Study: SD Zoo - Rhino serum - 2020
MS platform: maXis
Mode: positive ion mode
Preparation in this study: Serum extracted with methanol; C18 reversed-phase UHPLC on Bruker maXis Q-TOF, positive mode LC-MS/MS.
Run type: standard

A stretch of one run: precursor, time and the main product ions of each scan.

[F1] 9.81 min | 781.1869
{'123.0403': 71 / '137.0571': 33 / '197.0765': 26 / '209.0770': 37 / '223.0655': 28 / '237.1111': 47 / '277.1411': 25 / '299.0604': 23 / '355.0698': 44 / '356.0715': 59 / '357.0711': 45 / '359.0227': 27 / '779.4343': 28 / '781.1874': 999}

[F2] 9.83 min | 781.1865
{'123.0417': 59 / '181.0867': 28 / '195.0983': 29 / '223.0949': 25 / '239.0896': 29 / '267.1172': 31 / '271.1192': 26 / '299.0615': 47 / '355.0697': 43 / '356.0679': 29 / '359.0307': 32 / '379.1670': 25 / '385.1834': 26 / '781.1887': 999}

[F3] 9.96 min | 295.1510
{'123.0416': 136 / '124.0460': 55 / '179.0676': 999 / '180.0714': 98 / '181.0845': 94 / '195.0982': 170 / '221.1182': 51 / '235.0945': 128 / '235.1274': 75 / '237.1083': 759 / '237.1434': 53 / '238.1090': 86 / '293.1294': 63 / '295.1495': 250}

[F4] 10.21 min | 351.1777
{'123.0422': 244 / '179.0680': 179 / '181.0829': 181 / '193.0821': 176 / '233.1136': 145 / '235.0929': 786 / '237.1097': 217 / '251.1248': 130 / '291.1547': 127 / '293.1361': 999 / '294.1379': 189 / '349.1638': 190 / '349.1987': 124 / '351.1757': 525}

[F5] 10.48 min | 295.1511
{'123.0426': 178 / '137.0570': 63 / '179.0680': 999 / '180.0707': 70 / '181.0809': 70 / '186.2218': 80 / '195.0997': 233 / '235.0930': 318 / '237.1090': 985 / '238.1126': 156 / '239.1192': 52 / '293.1363': 167 / '293.1693': 79 / '295.1516': 207}

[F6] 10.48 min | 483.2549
{'121.0627': 245 / '123.0408': 539 / '137.0570': 312 / '177.0901': 247 / '179.0680': 260 / '181.0819': 436 / '193.0833': 261 / '195.0997': 297 / '209.0789': 359 / '223.0948': 319 / '237.1087': 999 / '295.1493': 550 / '481.2385': 294 / '483.2540': 311}

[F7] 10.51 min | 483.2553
{'123.0414': 656 / '137.0568': 221 / '179.0692': 306 / '181.0838': 470 / '193.0824': 228 / '195.0992': 609 / '209.0810': 231 / '221.1127': 239 / '235.1284': 284 / '237.1084': 999 / '295.1509': 460 / '353.1951': 262 / '481.2733': 332 / '483.2522': 297}

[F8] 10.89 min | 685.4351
{'123.0424': 33 / '181.0845': 27 / '193.0821': 20 / '195.0994': 24 / '197.0772': 28 / '237.1053': 26 / '251.1252': 22 / '255.1191': 21 / '295.1493': 28 / '323.1463': 26 / '325.1605': 25 / '329.1538': 26 / '381.1874': 24 / '685.4362': 999}

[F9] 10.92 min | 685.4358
{'123.0417': 21 / '137.0582': 25 / '181.0809': 14 / '195.0981': 21 / '197.0795': 16 / '209.0782': 20 / '211.0944': 13 / '223.0937': 13 / '237.1109': 24 / '251.1228': 14 / '255.1215': 13 / '329.1548': 16 / '383.1988': 12 / '685.4349': 999}

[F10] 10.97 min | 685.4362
{'123.0421': 13 / '137.0555': 5 / '179.0683': 5 / '195.0984': 8 / '197.0780': 10 / '237.1073': 11 / '255.1178': 7 / '267.1198': 5 / '295.1523': 9 / '323.1434': 5 / '367.1708': 6 / '683.4177': 6 / '685.4353': 999}

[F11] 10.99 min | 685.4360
{'123.0415': 15 / '181.0837': 9 / '193.0842': 8 / '195.1003': 6 / '209.0779': 6 / '216.9222': 8 / '237.1094': 9 / '255.1180': 8 / '295.1518': 7 / '311.1459': 7 / '329.1569': 9 / '341.1570': 8 / '385.1780': 7 / '685.4358': 999}

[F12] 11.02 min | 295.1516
{'90.9767': 181 / '123.0405': 154 / '158.9608': 46 / '179.0675': 999 / '180.0719': 84 / '195.0999': 202 / '235.0940': 229 / '235.1289': 75 / '236.0979': 69 / '237.1088': 935 / '238.1097': 149 / '293.1335': 101 / '293.1745': 55 / '295.1518': 200}

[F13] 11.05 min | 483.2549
{'123.0419': 778 / '137.0580': 374 / '179.0663': 332 / '181.0824': 555 / '195.1001': 578 / '209.0779': 379 / '221.1147': 246 / '223.0927': 251 / '235.1273': 252 / '237.1098': 999 / '251.1248': 436 / '295.1507': 547 / '481.2712': 322 / '483.2541': 469}

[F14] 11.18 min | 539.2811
{'123.0416': 172 / '179.0681': 118 / '181.0836': 225 / '195.0972': 183 / '209.0778': 130 / '237.1097': 267 / '251.1249': 134 / '281.2944': 188 / '282.2782': 999 / '283.2809': 174 / '295.1509': 176 / '299.3066': 230 / '537.2500': 121 / '537.3074': 161}

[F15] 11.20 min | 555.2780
{'123.0416': 999 / '137.0569': 550 / '181.0824': 580 / '193.0856': 535 / '195.0993': 379 / '197.0763': 385 / '209.0778': 417 / '223.0937': 450 / '235.1300': 377 / '237.1110': 968 / '295.1486': 406 / '307.1515': 363 / '311.1438': 412 / '553.2961': 443}

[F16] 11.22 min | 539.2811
{'123.0420': 55 / '179.0680': 56 / '181.0839': 70 / '193.0823': 47 / '195.0967': 53 / '235.1286': 49 / '237.1095': 84 / '251.1248': 52 / '281.2933': 159 / '282.2793': 999 / '283.2812': 196 / '293.1351': 47 / '295.1502': 64 / '299.3053': 181}

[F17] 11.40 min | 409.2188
{'123.0406': 353 / '179.0680': 707 / '179.1037': 269 / '181.0827': 208 / '195.0988': 369 / '209.0762': 204 / '221.1167': 201 / '223.0939': 295 / '235.1282': 201 / '237.1092': 999 / '295.1511': 235 / '351.1758': 307 / '407.2024': 331 / '409.2167': 666}

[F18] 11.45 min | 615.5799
{'123.0416': 164 / '137.0576': 123 / '181.0830': 147 / '195.0994': 93 / '197.0777': 115 / '223.0923': 83 / '237.1095': 143 / '251.1264': 76 / '255.1213': 77 / '295.1532': 119 / '309.1296': 78 / '311.1468': 107 / '613.3447': 77 / '615.5789': 999}

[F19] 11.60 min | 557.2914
{'90.9783': 333 / '123.0422': 999 / '137.0553': 343 / '179.0657': 392 / '181.0831': 460 / '195.0993': 514 / '197.0768': 342 / '223.0949': 403 / '237.1086': 677 / '255.1172': 441 / '295.1513': 517 / '311.1443': 435 / '555.2940': 456 / '557.2896': 374}

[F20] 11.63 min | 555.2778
{'123.0422': 999 / '137.0598': 657 / '181.0825': 609 / '193.0833': 387 / '195.0994': 616 / '197.0794': 366 / '223.0925': 328 / '237.1080': 740 / '251.1234': 558 / '281.1364': 295 / '295.1514': 801 / '351.1776': 322 / '553.2932': 513 / '555.2778': 515}

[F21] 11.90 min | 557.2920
{'123.0428': 874 / '137.0567': 410 / '158.9625': 332 / '179.0664': 324 / '179.1033': 367 / '181.0836': 521 / '195.0992': 605 / '197.0797': 422 / '226.9501': 406 / '237.1091': 999 / '239.0880': 309 / '295.1512': 614 / '555.2821': 330 / '557.2955': 308}

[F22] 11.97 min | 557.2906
{'123.0426': 999 / '158.9632': 314 / '181.0821': 476 / '195.0978': 452 / '197.0780': 309 / '226.9513': 307 / '235.1280': 380 / '237.1102': 909 / '251.1246': 385 / '293.1775': 288 / '295.1510': 519 / '311.1451': 452 / '555.2977': 313 / '557.2924': 366}
